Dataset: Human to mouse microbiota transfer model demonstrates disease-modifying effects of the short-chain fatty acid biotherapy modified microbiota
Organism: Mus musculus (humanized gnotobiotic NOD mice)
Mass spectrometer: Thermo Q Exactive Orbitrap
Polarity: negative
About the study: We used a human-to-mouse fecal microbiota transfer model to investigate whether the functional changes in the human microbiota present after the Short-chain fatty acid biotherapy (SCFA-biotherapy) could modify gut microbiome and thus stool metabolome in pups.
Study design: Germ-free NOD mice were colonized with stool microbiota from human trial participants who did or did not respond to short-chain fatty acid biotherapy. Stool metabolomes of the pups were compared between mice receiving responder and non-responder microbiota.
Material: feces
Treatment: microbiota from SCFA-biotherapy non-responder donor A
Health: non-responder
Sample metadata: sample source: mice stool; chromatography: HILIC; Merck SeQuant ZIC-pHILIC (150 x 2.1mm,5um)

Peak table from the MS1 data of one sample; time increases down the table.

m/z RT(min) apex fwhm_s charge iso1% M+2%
157.0131 10.19 7.7e5 14 - - -
112.0516 10.19 3.9e5 13 - - -
388.1217 10.19 2.9e5 23 - - -
273.0384 10.19 2.4e5 8 - - -
399.1785 10.20 3.7e5 17 - - -
415.1235 10.20 2.6e5 21 - - -
301.0562 10.20 2.4e5 21 - - -
87.0086 10.22 4.5e5 15 - - -
237.0407 10.22 3.4e5 54 - - -
539.1389 10.22 2.7e5 29 - - -
162.0559 10.22 2.5e5 23 - - -
212.0316 10.23 1.1e6 18 - - -
273.1819 10.23 7.9e5 15 - - -
288.0817 10.23 6.8e5 23 - - -
110.0359 10.23 4.9e5 15 - - -
197.0819 10.23 4.1e5 24 - - -
223.0821 10.23 3.7e5 24 - - -
136.0346 10.23 3.4e5 14 - - -
319.1031 10.23 3.3e5 16 - - -
121.0294 10.23 3.2e5 25 - - -
116.0352 10.23 2.9e5 53 - - -
644.3605 10.23 2.6e5 12 - - -
392.1203 10.23 2.5e5 18 - - -
266.0896 10.23 2.3e5 19 - - -
220.0726 10.25 1.7e6 24 - - -
290.1244 10.25 5.3e5 58 - - -
421.1299 10.25 3.5e5 27 - - -
373.1127 10.25 2.9e5 28 - - -
325.1405 10.25 2.5e5 22 - - -
154.0146 10.25 2.4e5 8 - - -
228.0989 10.26 1.8e6 34 - - -
181.0504 10.26 8.3e5 18 - - -
213.0239 10.26 7.4e5 18 - - -
281.1142 10.26 4.5e5 37 - - -
299.1237 10.26 4.5e5 19 - - -
332.0982 10.26 2.4e5 33 - - -
349.0943 10.26 2.4e5 15 - - -
261.0869 10.28 2.8e5 19 - - -
172.0251 10.29 3.6e5 17 - - -
217.0827 10.29 3.3e5 51 - - -
194.0821 10.29 3.1e5 15 - - -
367.1506 10.29 2.3e5 6 - - -
339.1192 10.31 4.1e5 17 - - -
225.0304 10.31 3.4e5 8 - - -
570.1341 10.31 3.0e5 22 - - -
187.0248 10.31 2.4e5 9 - - -
201.0405 10.32 1.9e6 24 - - -
91.0399 10.32 1.6e6 5 - - -
176.0466 10.32 6.9e5 14 - - -
432.1499 10.32 3.8e5 42 - - -
402.1392 10.32 2.3e5 14 - - -
135.0663 10.34 2.3e6 17 - - -
149.0818 10.34 9.4e5 19 - - -
245.0302 10.34 3.1e5 13 - - -
257.1027 10.34 2.7e5 26 - - -
386.1454 10.34 2.6e5 5 - - -
210.0880 10.34 2.5e5 18 - - -
237.0986 10.35 2.0e6 46 - - -
181.0367 10.35 1.7e6 15 - - -
307.1300 10.35 9.4e5 15 - - -
334.1145 10.35 6.3e5 34 - - -
363.1073 10.35 5.3e5 22 - - -
306.0940 10.35 3.8e5 31 - - -
326.1087 10.35 3.4e5 15 - - -
215.0664 10.35 3.1e5 39 - - -
157.0617 10.35 2.5e5 35 - - -
284.0441 10.37 6.8e5 22 - - -
249.0983 10.37 2.7e5 8 - - -
440.1423 10.37 2.2e5 12 - - -
157.0506 10.38 9.9e5 27 - - -
265.0937 10.38 7.8e5 39 - - -
230.1143 10.38 6.2e5 58 - - -
184.0727 10.38 5.4e5 44 - - -
153.0391 10.38 3.9e5 18 - - -
215.0756 10.38 3.3e5 18 - - -
232.0541 10.38 2.5e5 17 - - -
273.0976 10.40 5.6e5 32 - - -
327.1312 10.40 4.8e5 22 - - -
153.0304 10.40 3.5e5 13 - - -
382.1131 10.40 3.0e5 15 - - -
85.0294 10.40 2.9e5 59 - - -
231.1235 10.40 2.8e5 12 - - -
173.0103 10.40 2.6e5 11 - - -
271.0822 10.41 2.3e6 34 - - -
263.0773 10.41 1.1e6 90 - - -
320.0774 10.41 8.6e5 16 - - -
297.0615 10.41 6.8e5 16 - - -
595.1293 10.41 5.2e5 14 1 39 -
292.0816 10.41 3.7e5 41 - - -
244.1185 10.41 3.0e5 71 - - -
282.0616 10.41 2.4e5 15 - - -
243.0872 10.41 2.3e5 24 - - -
230.0665 10.43 8.7e5 34 - - -
321.1090 10.43 6.2e5 27 - - -
327.0936 10.43 4.0e5 16 - - -
277.0388 10.44 6.4e5 18 - - -
87.0085 10.44 4.6e5 6 - - -
134.0539 10.44 2.6e5 20 - - -
134.0490 10.46 9.0e5 22 - - -
150.0172 10.46 7.1e5 24 - - -
262.0719 10.46 7.0e5 13 - - -
199.0976 10.46 4.5e5 48 - - -
258.1457 10.46 4.3e5 15 - - -
287.1013 10.46 3.6e5 14 - - -
317.1250 10.46 2.8e5 15 - - -
173.0567 10.47 1.9e6 24 - - -
291.0179 10.47 4.5e5 15 - - -
478.1128 10.49 7.1e5 15 - - -
307.0494 10.49 4.6e5 18 - - -
325.1046 10.49 4.5e5 7 - - -
245.0778 10.49 3.9e5 15 - - -
384.1295 10.49 3.7e5 35 - - -
364.1258 10.49 2.9e5 24 - - -
367.1505 10.49 2.6e5 5 - - -
200.0927 10.49 2.4e5 7 - - -
194.0458 10.49 2.3e5 7 - - -
368.1466 10.50 5.2e5 22 - - -
227.0392 10.50 4.7e5 14 - - -
150.0559 10.50 3.9e5 22 - - -
347.0968 10.50 3.7e5 40 - - -
677.3408 10.50 3.3e5 15 - - -
427.1285 10.50 3.3e5 14 - - -
366.1045 10.50 2.9e5 12 - - -
313.1522 10.52 1.6e6 15 1 20 -
180.0444 10.52 6.0e5 12 - - -
387.1411 10.52 4.2e5 18 - - -
342.1313 10.52 3.4e5 17 - - -
246.9891 10.52 3.1e5 25 - - -
318.1191 10.52 2.8e5 26 - - -
152.0022 10.53 2.4e6 14 - - -
396.1887 10.53 1.5e6 17 1 24 -
127.0399 10.53 9.7e5 42 - - -
181.5720 10.53 7.4e5 11 - - -
229.1082 10.53 5.1e5 37 - - -
362.1169 10.53 4.8e5 16 - - -
218.1116 10.53 4.6e5 23 - - -
476.0858 10.53 4.2e5 26 - - -
372.1291 10.53 3.9e5 24 - - -
513.3171 10.53 3.8e5 15 - - -
346.1140 10.53 3.6e5 47 - - -
322.1145 10.53 2.9e5 16 - - -
374.1087 10.53 2.3e5 5 - - -
155.0349 10.55 6.6e5 25 - - -
87.0087 10.55 5.1e5 10 - - -
180.0523 10.55 3.5e5 13 - - -
186.0408 10.55 3.4e5 23 - - -
114.0195 10.56 1.3e6 14 - - -
365.1545 10.56 5.6e5 15 - - -
152.0359 10.56 4.4e5 22 - - -
181.0869 10.56 3.8e5 25 - - -
315.0943 10.56 3.7e5 13 - - -
224.0554 10.56 3.6e5 32 - - -
406.1336 10.56 3.5e5 19 - - -
162.0489 10.56 3.5e5 30 - - -
209.0461 10.56 3.0e5 36 - - -
339.0921 10.56 3.0e5 14 - - -
103.0400 10.56 2.8e5 31 - - -
250.0933 10.56 2.5e5 15 - - -
301.1051 10.56 2.4e5 6 - - -
201.0514 10.58 7.2e5 18 - - -
248.0176 10.58 4.0e5 15 - - -
367.1131 10.58 3.4e5 7 - - -
356.1473 10.58 3.4e5 6 - - -
140.0353 10.58 2.6e5 8 - - -
167.0350 10.58 2.3e5 10 - - -
345.0801 10.59 7.7e5 19 - - -
450.1625 10.59 3.0e5 5 - - -
344.0981 10.59 2.9e5 32 - - -
370.0597 10.61 9.3e5 22 - - -
204.0512 10.61 8.9e5 27 - - -
376.1611 10.61 7.2e5 29 - - -
249.0878 10.61 4.4e5 20 - - -
329.1355 10.61 4.1e5 24 - - -
333.0282 10.61 4.0e5 15 - - -
209.1028 10.61 2.8e5 10 - - -
262.0362 10.61 2.7e5 6 - - -
225.0379 10.61 2.6e5 5 - - -
156.0302 10.61 2.3e5 14 - - -
243.0176 10.62 9.3e5 44 - - -
267.0177 10.62 6.3e5 23 - - -
161.0336 10.62 6.1e5 14 - - -
295.1037 10.62 5.9e5 18 - - -
115.0399 10.62 5.6e5 28 - - -
172.0252 10.62 4.9e5 14 - - -
121.0582 10.62 4.2e5 16 - - -
266.1031 10.62 4.1e5 17 - - -
171.0297 10.62 3.7e5 15 - - -
191.0199 10.62 3.7e5 26 - - -
168.0666 10.62 3.6e5 44 - - -
149.0454 10.64 1.7e6 19 - - -
307.0823 10.64 1.1e6 37 - - -
221.0124 10.64 5.8e5 14 - - -
145.0505 10.64 5.7e5 35 - - -
154.0622 10.64 3.8e5 41 - - -
429.1986 10.64 3.7e5 54 - - -
138.0196 10.64 2.7e5 14 - - -
323.1187 10.64 2.4e5 7 - - -
309.0599 10.64 2.3e5 19 - - -
162.0771 10.65 9.3e5 20 - - -
339.0722 10.65 5.6e5 17 - - -
121.0406 10.65 4.1e5 24 - - -
278.0777 10.65 3.9e5 5 - - -
311.1247 10.65 3.4e5 45 - - -
447.2172 10.65 2.8e5 9 - - -
451.1434 10.65 2.8e5 8 - - -
237.0614 10.67 1.8e6 14 - - -
332.1215 10.67 6.5e5 20 - - -
276.1090 10.67 4.3e5 36 - - -
351.1560 10.67 3.8e5 18 - - -
227.0923 10.67 3.4e5 17 - - -
269.0807 10.67 3.4e5 8 - - -
214.0822 10.67 2.5e5 14 - - -
122.0247 10.67 2.4e5 18 - - -
238.0722 10.68 2.5e6 19 - - -
180.9812 10.68 1.4e6 13 - - -
258.0613 10.68 6.5e5 33 - - -
248.1131 10.68 5.6e5 14 - - -
173.0930 10.68 5.3e5 19 - - -
192.0874 10.68 5.2e5 11 - - -
165.0661 10.68 5.1e5 28 - - -
530.1504 10.68 4.7e5 11 - - -
399.1503 10.68 4.1e5 22 - - -
383.0693 10.68 4.0e5 17 - - -
206.9499 10.68 3.4e5 11 - - -
399.1769 10.68 3.4e5 13 - - -
291.0915 10.68 2.5e5 5 - - -
341.1470 10.70 2.1e6 17 - - -
180.0665 10.70 8.3e5 14 - - -
306.1198 10.70 7.3e5 26 - - -
343.2346 10.70 4.8e5 18 - - -
379.1501 10.70 3.5e5 11 - - -
579.1462 10.70 3.1e5 7 - - -
185.0569 10.71 9.9e5 30 - - -
123.0450 10.71 4.2e5 18 - - -
316.1515 10.71 3.9e5 51 - - -
108.0454 10.71 3.7e5 54 - - -
146.0458 10.73 2.0e6 32 - - -
215.0826 10.73 1.0e6 16 - - -
205.0352 10.73 8.3e5 17 - - -
432.0602 10.73 7.9e5 14 - - -
224.0927 10.73 7.0e5 20 - - -
123.0557 10.73 6.7e5 10 - - -
120.0503 10.73 6.5e5 8 - - -
409.1245 10.73 5.6e5 9 - - -
381.1294 10.73 4.4e5 7 - - -
326.0881 10.73 4.1e5 24 - - -
199.0723 10.73 3.3e5 42 - - -
229.0297 10.75 1.8e6 16 - - -
166.0546 10.75 1.4e6 211 - - -
438.1036 10.75 1.0e6 15 - - -
141.0304 10.75 9.3e5 13 - - -
434.0756 10.75 7.1e5 13 - - -
430.2298 10.75 5.8e5 21 - - -
255.0874 10.75 3.8e5 16 - - -
398.1087 10.75 3.7e5 11 - - -
94.9805 10.76 2.1e6 311 - - -
151.0398 10.76 1.3e6 16 - - -
184.0977 10.76 9.6e5 12 - - -
278.0969 10.76 7.7e5 40 - - -
333.1301 10.76 5.0e5 10 - - -
195.0332 10.76 4.3e5 10 - - -
92.0654 10.76 3.5e5 17 - - -
147.0319 10.78 1.8e6 13 - - -
188.0352 10.78 1.7e6 14 - - -
187.0611 10.78 1.4e6 38 - - -
288.1091 10.78 1.4e6 35 - - -
398.0544 10.78 1.1e6 11 - - -
239.0230 10.78 1.0e6 15 - - -
293.1760 10.78 8.6e5 37 - - -
125.8995 10.78 7.4e5 7 - - -
318.0830 10.78 6.6e5 19 - - -
229.0825 10.78 5.0e5 21 - - -
384.0939 10.78 4.8e5 7 - - -
322.0931 10.78 4.2e5 17 - - -
435.0807 10.79 1.6e6 12 - - -
303.0720 10.79 1.3e6 16 - - -
476.1193 10.79 1.3e6 13 - - -
93.0449 10.79 1.2e6 12 - - -
142.5428 10.79 7.0e5 15 - - -
188.1007 10.79 6.7e5 20 - - -
363.1288 10.79 6.3e5 8 - - -
339.0925 10.79 6.0e5 15 - - -
144.0452 10.79 5.6e5 15 - - -
352.1033 10.79 4.4e5 17 - - -
132.0451 10.79 4.2e5 13 - - -
421.1338 10.79 3.5e5 16 - - -
274.0931 10.81 2.4e6 38 - - -
268.0200 10.81 1.9e6 15 - - -
197.0565 10.81 8.2e5 11 - - -
433.0881 10.81 6.6e5 14 - - -
322.1146 10.81 5.5e5 13 - - -
191.0107 10.81 5.3e5 8 - - -
353.1000 10.81 5.1e5 14 - - -
217.0354 10.81 4.8e5 19 - - -
262.0033 10.81 3.8e5 9 - - -
270.0702 10.82 2.3e6 15 - - -
474.1258 10.82 1.2e6 7 - - -
389.1552 10.82 1.1e6 28 - - -
264.0738 10.82 8.7e5 19 - - -
244.0192 10.82 8.6e5 15 - - -
134.0608 10.82 7.3e5 12 - - -
248.0773 10.82 6.8e5 16 - - -
225.0774 10.82 5.1e5 14 - - -
308.0811 10.84 1.3e6 26 - - -
171.1024 10.84 9.5e5 26 - - -
169.0505 10.84 8.8e5 18 - - -
496.1087 10.84 7.0e5 13 - - -
289.1409 10.84 6.7e5 16 - - -
285.1093 10.84 6.1e5 10 - - -
162.0630 10.84 5.5e5 10 - - -
118.0295 10.84 5.5e5 13 - - -
238.0826 10.84 5.1e5 10 - - -
158.0824 10.84 4.5e5 5 - - -
290.0028 10.84 4.4e5 11 - - -
283.2643 10.84 4.1e5 46 - - -
206.0193 10.85 1.8e6 14 - - -
351.0554 10.85 1.3e6 13 - - -
215.0924 10.85 1.1e6 53 - - -
128.0715 10.85 7.3e5 17 - - -
330.1671 10.85 6.8e5 18 - - -
329.0479 10.85 5.7e5 17 - - -
429.1984 10.85 5.0e5 9 - - -
164.0646 10.87 1.9e6 28 - - -
153.0291 10.87 6.5e5 15 - - -
392.0975 10.87 3.6e5 14 - - -
229.0186 10.88 2.1e6 25 - - -
397.1606 10.88 1.2e6 30 - - -
293.1141 10.88 9.7e5 30 - - -
428.1189 10.88 7.0e5 13 - - -
263.0226 10.88 5.8e5 20 - - -
276.0978 10.88 5.6e5 7 - - -
325.1140 10.88 5.2e5 5 - - -
479.1325 10.88 3.7e5 12 - - -
157.0133 10.88 3.4e5 5 - - -
314.0878 10.88 3.2e5 28 - - -
147.0664 10.88 3.0e5 10 - - -
272.1255 10.90 1.7e6 19 - - -
220.0723 10.90 9.3e5 14 - - -
194.0932 10.90 9.1e5 17 - - -
96.9598 10.90 4.6e5 14 - - -
114.9362 10.90 3.3e5 15 - - -
150.1036 10.90 3.2e5 10 - - -
282.2520 10.90 3.0e5 39 - - -
289.0557 10.91 1.6e6 15 - - -
131.0348 10.91 1.0e6 20 - - -
227.0409 10.91 8.2e5 15 - - -
283.0937 10.91 5.1e5 18 - - -
250.0387 10.91 4.6e5 15 - - -
125.0243 10.91 4.1e5 81 - - -
223.0611 10.91 3.9e5 22 - - -
259.0935 10.91 2.8e5 10 - - -
135.0662 10.93 1.1e6 27 - - -
255.1096 10.93 6.9e5 14 - - -
316.1516 10.93 5.0e5 36 - - -
333.1302 10.93 4.1e5 27 - - -
231.0877 10.93 3.4e5 9 - - -
167.0349 10.93 2.8e5 13 - - -
257.1024 10.93 2.8e5 16 - - -
112.0404 10.93 2.6e5 7 - - -
365.0993 10.94 5.6e5 15 - - -
115.0036 10.94 4.2e5 26 - - -
326.1240 10.94 3.1e5 30 - - -
299.1369 10.96 1.2e6 16 - - -
175.0247 10.96 1.0e6 14 - - -
346.1141 10.96 4.7e5 50 - - -
108.0504 10.96 4.6e5 11 - - -
212.9836 10.96 4.1e5 10 - - -
436.1242 10.96 3.5e5 7 - - -
313.0919 10.96 3.3e5 20 - - -
216.0510 10.96 3.0e5 15 - - -
108.0454 10.96 2.4e5 9 - - -
323.0771 10.97 1.6e6 17 - - -
176.0564 10.97 1.2e6 70 - - -
163.0400 10.97 3.9e5 16 - - -
372.1287 10.97 3.5e5 70 - - -
213.0879 10.97 3.2e5 20 - - -
87.0450 10.97 2.7e5 13 - - -
129.0193 10.97 2.6e5 23 - - -
126.0560 10.97 2.4e5 25 - - -
211.0722 10.99 5.8e5 18 - - -
181.0871 10.99 5.5e5 12 - - -
384.1296 10.99 3.6e5 8 - - -
164.0715 10.99 2.7e5 33 - - -
306.0916 10.99 2.6e5 43 - - -
241.2172 11.00 4.4e5 44 - - -
232.0544 11.00 4.3e5 11 - - -
184.0330 11.00 2.8e5 9 - - -
261.0861 11.00 2.7e5 24 - - -
369.1413 11.00 2.7e5 18 - - -
356.0989 11.00 2.7e5 6 - - -
305.1075 11.00 2.6e5 5 - - -
307.1042 11.02 9.8e5 64 - - -
256.0939 11.02 9.8e5 35 - - -
144.0302 11.02 5.0e5 15 - - -
277.1289 11.02 4.8e5 31 - - -
174.0408 11.02 3.5e5 24 - - -
360.1770 11.02 3.0e5 36 - - -
213.0516 11.02 2.4e5 15 - - -
137.1044 11.03 1.7e6 17 - - -
279.0978 11.03 1.1e6 20 - - -
